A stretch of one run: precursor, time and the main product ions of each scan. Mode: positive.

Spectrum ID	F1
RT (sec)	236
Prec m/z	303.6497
mz;I
95.086;686
97.102;397
117.060;433
125.006;397
136.921;469
184.075;999
213.153;397
228.983;602
252.109;397
285.186;674
//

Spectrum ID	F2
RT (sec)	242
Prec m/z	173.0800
mz;I
90.905;80
132.003;92
146.998;96
150.014;352
168.025;145
170.024;134
173.080;999
//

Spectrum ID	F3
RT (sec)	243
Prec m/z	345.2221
mz;I
95.085;195
163.082;217
184.203;176
242.195;261
242.220;180
282.227;309
296.874;169
328.230;999
338.997;140
345.220;984
//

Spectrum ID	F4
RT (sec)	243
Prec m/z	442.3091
mz;I
90.055;39
132.079;588
175.151;27
259.200;24
267.067;28
310.081;28
341.163;34
354.085;30
437.204;25
442.308;999
//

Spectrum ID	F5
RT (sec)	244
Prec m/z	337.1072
mz;I
97.030;71
170.968;92
229.077;79
258.980;89
263.974;73
270.988;71
290.084;76
307.951;84
335.266;105
337.106;999
//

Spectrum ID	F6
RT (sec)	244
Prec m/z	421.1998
mz;I
132.077;162
133.083;53
152.057;70
329.353;68
361.219;61
367.136;61
404.319;57
418.325;79
419.310;112
421.202;999
//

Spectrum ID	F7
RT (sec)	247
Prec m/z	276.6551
mz;I
104.109;999
107.089;787
117.070;727
130.998;848
133.067;757
149.012;727
154.935;757
181.101;848
210.964;787
258.043;939
//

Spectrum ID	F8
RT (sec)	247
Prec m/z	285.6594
mz;I
95.089;402
104.092;422
184.071;999
199.973;360
243.024;381
265.132;381
276.160;731
276.862;381
276.884;474
277.152;659
//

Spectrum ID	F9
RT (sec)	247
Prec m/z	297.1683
mz;I
95.085;545
104.114;558
199.074;584
221.195;610
237.988;818
240.099;882
256.007;597
270.974;700
274.014;545
277.159;999
//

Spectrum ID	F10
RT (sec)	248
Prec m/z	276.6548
mz;I
105.106;514
109.104;999
190.934;441
206.879;455
214.943;455
222.959;543
228.963;558
267.119;470
267.161;455
268.152;455
//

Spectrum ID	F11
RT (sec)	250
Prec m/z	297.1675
mz;I
95.026;500
184.073;563
239.241;871
246.995;999
255.994;717
257.149;487
268.147;679
277.159;563
294.158;640
297.168;679
//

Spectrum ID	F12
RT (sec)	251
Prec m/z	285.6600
mz;I
125.002;899
139.114;557
162.950;557
167.045;642
180.961;614
198.131;528
212.148;571
228.982;999
270.187;799
277.158;842
//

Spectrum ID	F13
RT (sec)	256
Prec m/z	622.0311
mz;I
309.947;34
329.962;38
337.111;35
339.273;37
411.939;28
475.239;38
477.983;50
524.272;40
540.006;110
622.030;999
//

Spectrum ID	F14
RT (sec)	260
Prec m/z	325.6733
mz;I
167.046;98
184.062;199
228.980;266
240.093;120
256.033;98
290.166;999
310.182;114
310.273;101
310.310;316
322.190;98
//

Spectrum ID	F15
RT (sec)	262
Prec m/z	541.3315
mz;I
104.108;564
146.981;75
184.074;104
339.292;163
475.213;92
485.266;884
486.272;135
504.348;121
505.345;61
541.332;999
//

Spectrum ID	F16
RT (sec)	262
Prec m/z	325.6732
mz;I
112.991;380
140.901;257
158.036;222
172.956;280
184.075;999
198.974;240
272.892;205
281.162;497
290.164;970
310.308;508
//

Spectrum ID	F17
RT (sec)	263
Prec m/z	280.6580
mz;I
83.083;210
104.110;234
112.992;350
118.919;382
125.001;218
139.032;312
149.012;251
154.945;292
180.961;477
184.074;999
//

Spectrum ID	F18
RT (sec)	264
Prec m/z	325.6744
mz;I
131.005;349
150.179;213
158.043;535
167.046;289
184.081;399
209.134;186
241.991;202
281.161;360
290.160;999
291.950;197
//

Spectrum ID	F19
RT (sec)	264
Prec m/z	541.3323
mz;I
86.098;124
104.109;801
146.982;112
184.076;86
339.289;129
485.213;81
485.266;999
486.269;161
504.351;89
541.328;596
//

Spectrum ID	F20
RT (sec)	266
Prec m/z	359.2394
mz;I
198.225;63
199.225;58
249.088;63
250.254;69
256.221;265
257.223;73
327.272;55
342.241;82
357.269;88
359.237;999
//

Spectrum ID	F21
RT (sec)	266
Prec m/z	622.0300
mz;I
248.916;42
281.954;36
415.984;51
454.936;41
475.999;117
477.998;38
502.234;37
530.967;38
558.025;44
622.030;999
//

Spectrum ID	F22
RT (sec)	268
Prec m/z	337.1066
mz;I
207.199;126
221.121;118
240.145;118
266.918;98
276.102;161
299.166;263
303.298;150
314.662;106
319.252;118
337.106;999
//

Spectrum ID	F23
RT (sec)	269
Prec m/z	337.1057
mz;I
100.039;65
194.047;62
194.101;96
215.052;80
237.995;71
296.943;71
300.857;99
318.917;68
335.216;92
337.103;999
//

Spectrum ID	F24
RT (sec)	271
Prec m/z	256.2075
mz;I
79.057;58
107.087;80
132.084;63
133.087;52
135.120;63
156.086;53
199.126;61
212.996;50
239.044;53
256.209;999
//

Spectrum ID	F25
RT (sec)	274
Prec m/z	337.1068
mz;I
159.116;105
193.088;165
205.975;96
224.078;102
248.009;105
270.005;93
294.972;93
300.124;93
320.806;93
337.105;999
//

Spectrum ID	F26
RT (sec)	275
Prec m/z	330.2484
mz;I
93.069;81
97.107;81
106.086;113
129.068;79
149.061;126
241.204;86
246.996;81
272.275;104
328.168;121
330.249;999
//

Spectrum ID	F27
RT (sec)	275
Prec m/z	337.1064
mz;I
193.977;130
198.995;106
221.116;110
229.107;110
246.986;110
281.163;118
301.189;118
302.189;118
311.092;110
337.106;999
//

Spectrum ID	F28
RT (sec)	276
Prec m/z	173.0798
mz;I
133.924;90
134.106;85
136.933;128
144.043;98
145.052;115
149.949;124
150.017;350
151.944;77
167.957;141
173.079;999
//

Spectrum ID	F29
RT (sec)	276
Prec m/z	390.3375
mz;I
79.059;108
81.070;87
99.046;105
119.087;103
145.104;87
184.086;105
203.183;98
259.011;113
265.214;87
390.335;999
//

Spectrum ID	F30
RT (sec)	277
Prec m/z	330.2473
mz;I
111.116;127
113.060;131
117.056;154
149.066;189
177.913;135
192.114;127
227.255;123
264.087;120
267.167;123
330.250;999
//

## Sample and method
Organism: Mus musculus
Acquired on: Bruker impact HD (Q-TOF)
Preparation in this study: Untargeted LC-MS/MS on a Bruker impact HD Q-TOF of extracts from maternal and fetal tissues, serum, urine, feces and cecal content.
Material: maternal brain
Time: embryonic day 17.5
Study: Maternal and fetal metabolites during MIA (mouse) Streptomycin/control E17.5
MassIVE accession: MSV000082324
